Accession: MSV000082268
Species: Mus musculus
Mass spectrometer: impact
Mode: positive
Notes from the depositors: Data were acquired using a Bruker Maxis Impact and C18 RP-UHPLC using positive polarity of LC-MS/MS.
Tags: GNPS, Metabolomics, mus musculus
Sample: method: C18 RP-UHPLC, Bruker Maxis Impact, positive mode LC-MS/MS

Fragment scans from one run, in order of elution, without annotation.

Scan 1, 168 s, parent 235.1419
trace [below 5%]: 72.0820	74.0630	86.0976	93.0457	95.0613	120.0588	120.0795	129.1025	138.0650	165.1195	175.1188	176.1165	220.1055
minor [5-25%]: 83.0622	84.0812	111.0741	130.0850	164.1161	166.0600	178.1338	223.1552
dominant [above 60% of base peak]: 110.0709

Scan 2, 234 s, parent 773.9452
trace [below 5%]: 159.1158	161.1318	208.0632	300.1259	314.1416	319.2412	338.2562	356.2659	450.2671	464.2683	483.2802	499.2914	516.2982
minor [5-25%]: 126.0217	337.2523	355.2629	463.2703	482.2799	498.2886
major [25-60%]: 462.2672	481.2809
dominant [above 60% of base peak]: 480.2781

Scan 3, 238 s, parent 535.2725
minor [5-25%]: 159.1151	213.1623	338.2538	356.2654	395.2576	413.2649	463.2711	480.2773	481.2824	484.2468	500.2157	503.2613	519.2257	520.2286	520.2681
major [25-60%]: 126.0211	337.2507	355.2633	462.2681	502.2578	518.2269
dominant [above 60% of base peak]: 148.0037

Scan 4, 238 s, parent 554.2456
trace [below 5%]: 86.0963	120.0790	126.0201	129.1027	136.0728	159.0920	161.1315	173.1296	201.1217	215.1411	217.1184	233.1663	337.2555	355.2633	462.2621	480.2821	500.2176	538.2395
minor [5-25%]: 518.2252	537.2366
major [25-60%]: 536.2368
dominant [above 60% of base peak]: 554.2464

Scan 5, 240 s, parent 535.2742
minor [5-25%]: 120.0798	147.1156	161.1317	173.1296	201.1228	229.1563	319.2417	337.2530	355.2622	395.2556	413.2649	463.2696	480.2790	484.2486	500.2158	519.2274	520.2672
major [25-60%]: 126.0215	462.2675	502.2603	518.2245
dominant [above 60% of base peak]: 148.0033

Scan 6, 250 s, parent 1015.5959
trace [below 5%]: 126.0219	319.2409	338.2565	465.2796	478.2614	482.2826	500.2908	517.3035
minor [5-25%]: 337.2520	464.2728	481.2815	498.2881	499.2923	516.2991
major [25-60%]: 463.2707	480.2779
dominant [above 60% of base peak]: 462.2676

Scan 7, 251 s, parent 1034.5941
trace [below 5%]: 319.2419	338.2559	465.2690	482.2794	500.2904	517.3025	518.3010	1013.5811
minor [5-25%]: 337.2528	464.2692	481.2815	499.2923	516.2993	1031.5925	1032.5956
major [25-60%]: 463.2710	480.2784	498.2890
dominant [above 60% of base peak]: 462.2679

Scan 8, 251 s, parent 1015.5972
trace [below 5%]: 126.0211	227.1431	319.2436	338.2565	352.1564	465.2815	482.2801	500.2898	517.3014	518.2965
minor [5-25%]: 337.2522	464.2738	481.2808	499.2894	516.2997
major [25-60%]: 463.2718	480.2775	498.2878
dominant [above 60% of base peak]: 462.2669

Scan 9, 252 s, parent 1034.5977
trace [below 5%]: 319.2422	338.2556	465.2687	482.2794	500.2902	517.3021	518.3010	1013.5823
minor [5-25%]: 337.2526	464.2689	481.2814	499.2918	516.2991	1031.5923	1032.5955
major [25-60%]: 463.2710	480.2781	498.2886
dominant [above 60% of base peak]: 462.2676

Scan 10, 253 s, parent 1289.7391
trace [below 5%]: 338.2557	465.2704	483.2803	518.3000	1013.5806	1014.5886
minor [5-25%]: 337.2527	464.2683	481.2814	482.2798	499.2927	500.2895	517.3020	1033.5947	1034.5964
major [25-60%]: 463.2708	516.2993	1032.5955
dominant [above 60% of base peak]: 462.2675	480.2782	498.2888	1031.5920

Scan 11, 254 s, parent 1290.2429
trace [below 5%]: 338.2567	465.2676	501.2915	518.2982	1013.5819	1014.5863
minor [5-25%]: 337.2520	464.2690	481.2809	482.2789	499.2915	500.2909	517.3019	1033.5962	1034.5956
major [25-60%]: 463.2712	516.2992	1031.5917	1032.5952
dominant [above 60% of base peak]: 462.2676	480.2779	498.2887

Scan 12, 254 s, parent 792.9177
trace [below 5%]: 126.0222	209.1320	213.1633	227.1445	502.2185	519.2285	538.2844
minor [5-25%]: 319.2414	337.2521	338.2538	464.2674	480.2778	481.2814	498.2897	501.2168	518.2245	536.2385	554.2458	555.2529
major [25-60%]: 463.2702	500.2140
dominant [above 60% of base peak]: 462.2672

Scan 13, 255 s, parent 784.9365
trace [below 5%]: 126.0193	148.0044	319.2412	485.2511	503.2614
minor [5-25%]: 337.2523	338.2561	395.2575	413.2653	464.2667	480.2772	481.2806	484.2494	498.2887	502.2607	520.2687	521.2737	539.2822	540.2836
major [25-60%]: 463.2703
dominant [above 60% of base peak]: 462.2680	538.2803

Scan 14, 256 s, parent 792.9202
trace [below 5%]: 126.0200	208.0614	319.2392	320.2470	498.2889	502.2118	536.2428	538.2791
minor [5-25%]: 227.1428	338.2567	464.2696	480.2780	481.2799	501.2175	518.2252	519.2278	554.2444	555.2460
major [25-60%]: 337.2522	463.2703	500.2144
dominant [above 60% of base peak]: 462.2671

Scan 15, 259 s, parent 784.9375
trace [below 5%]: 148.0010	465.2742	485.2490	503.2648
minor [5-25%]: 319.2399	338.2565	395.2509	413.2677	464.2683	481.2829	484.2509	498.2868	502.2594	521.2729	539.2834	540.2838
major [25-60%]: 337.2540	463.2705	480.2773	520.2703
dominant [above 60% of base peak]: 462.2675	538.2804

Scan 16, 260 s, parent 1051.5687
trace [below 5%]: 1032.5977
minor [5-25%]: 337.2526	464.2667	481.2810	482.2800	499.2949	500.2116	516.3001	517.2987	520.2717	539.2855	554.2509	961.4761	1015.5076	1031.5918	1033.5171	1034.5209
major [25-60%]: 463.2712	480.2777	498.2883	538.2812
dominant [above 60% of base peak]: 462.2672

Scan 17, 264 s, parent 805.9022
minor [5-25%]: 121.0831	175.1184	216.1046	261.1584	262.1543	288.1335	317.1519	318.1828	363.1754	425.2171	462.2671	475.2549	554.2555	698.3517	698.8533	718.3250
major [25-60%]: 233.1647	717.3214
dominant [above 60% of base peak]: 120.0809	187.1073	215.1021	362.1718

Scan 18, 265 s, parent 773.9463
trace [below 5%]: 120.0783	126.0212	208.0649	213.1632	227.1425	299.1375	319.2418	338.2573	475.1747	499.2904	516.2982	520.2619	555.2500	556.2490
minor [5-25%]: 337.2516	464.2748	480.2768	481.2835	498.2881	554.2462
major [25-60%]: 463.2708
dominant [above 60% of base peak]: 462.2677

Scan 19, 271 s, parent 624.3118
trace [below 5%]: 393.9712	413.9770	415.9725	455.9877	475.9955	477.9905	541.0090	558.0172
minor [5-25%]: 540.0059
dominant [above 60% of base peak]: 622.0301

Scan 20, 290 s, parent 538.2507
trace [below 5%]: 107.0884	135.1167	147.1160	167.1032	253.1922	255.2104	261.1633	283.2420	311.2347	329.2462	330.2497	343.2558	503.2344	504.2280	504.2712	522.2439	524.2527
minor [5-25%]: 502.2305	520.2413	521.2471
dominant [above 60% of base peak]: 538.2510

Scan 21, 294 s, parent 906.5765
trace [below 5%]: 339.2683	340.2699	354.1733	427.3028	445.3136	463.3224	467.2867	481.3349	484.2975	501.3062
minor [5-25%]: 426.2998	444.3111	462.3233	466.2858	480.3331	482.2944	483.2965	500.3049	502.3126	503.3184
major [25-60%]: 465.2856
dominant [above 60% of base peak]: 464.2834

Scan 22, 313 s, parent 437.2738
trace [below 5%]: 149.1359	337.2541	429.2323
minor [5-25%]: 145.1013	147.1153	161.1344	213.1645	245.1518	389.1528	405.1531	407.1723	408.1756	410.1862	411.1855	425.1892	428.1969	429.2000	434.2821
major [25-60%]: 356.2660	427.1947
dominant [above 60% of base peak]: 355.2634	409.1807

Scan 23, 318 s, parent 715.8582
minor [5-25%]: 104.0539	121.0846	132.0992	205.0954	247.0760	314.2058	332.1191	336.1914	371.2280	378.1128	426.2689	435.1429	445.2091	502.2696	548.2201	550.2457
major [25-60%]: 86.0972	143.1169	189.1229	201.1238
dominant [above 60% of base peak]: 120.0811	173.1288

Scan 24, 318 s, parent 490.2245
dominant [above 60% of base peak]: 86.0962	123.1151	173.1300

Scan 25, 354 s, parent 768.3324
trace [below 5%]: 444.2339	461.2507	590.2870	596.2965	598.3206	612.3141
minor [5-25%]: 443.2326	460.2420	594.2993	611.3065
major [25-60%]: 442.2294	593.3036	610.3085	768.3350
dominant [above 60% of base peak]: 592.3002

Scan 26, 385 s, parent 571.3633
trace [below 5%]: 176.0800	201.0933	215.0677	219.0921	229.0840	245.0789	255.0658	257.0771	293.1029	468.3643	498.3600
minor [5-25%]: 175.0762	218.0878	248.0993	273.0760	292.0920	497.3622
major [25-60%]: 216.0783	247.0958	291.0861	496.3542
dominant [above 60% of base peak]: 217.0856

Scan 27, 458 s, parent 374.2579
trace [below 5%]: 93.0704	109.0988	119.0842	121.0972	123.1158	133.0985	175.1471	206.1253	243.1453	263.2370	337.2729	356.2183
minor [5-25%]: 81.0688	95.0858	131.0005	167.0228	197.1189	319.1935	338.2068	355.2159
major [25-60%]: 149.0116
dominant [above 60% of base peak]: 337.2047

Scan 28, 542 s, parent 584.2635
trace [below 5%]: 227.1166	269.1047	271.1068	271.1437	284.1154	285.1254	287.1349	298.1280	301.1454	509.2194	523.2328	569.2405	582.2507
minor [5-25%]: 286.1312	297.1223	300.1415	584.2661
dominant [above 60% of base peak]: 299.1386

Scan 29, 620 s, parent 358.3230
trace [below 5%]: 162.1030	205.1610
minor [5-25%]: 161.0959	177.1269	203.1422	217.1569	220.1779	273.2186	343.2979
dominant [above 60% of base peak]: 219.1733

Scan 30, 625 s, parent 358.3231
trace [below 5%]: 147.0808	161.1289	163.1117	217.1563	221.1790	245.1879	259.2068	344.2965	358.3240
minor [5-25%]: 203.1435	205.1576	220.1779	273.2209	343.2969
dominant [above 60% of base peak]: 219.1736

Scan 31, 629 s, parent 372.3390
minor [5-25%]: 177.1290	234.1939
major [25-60%]: 217.1591
dominant [above 60% of base peak]: 233.1893
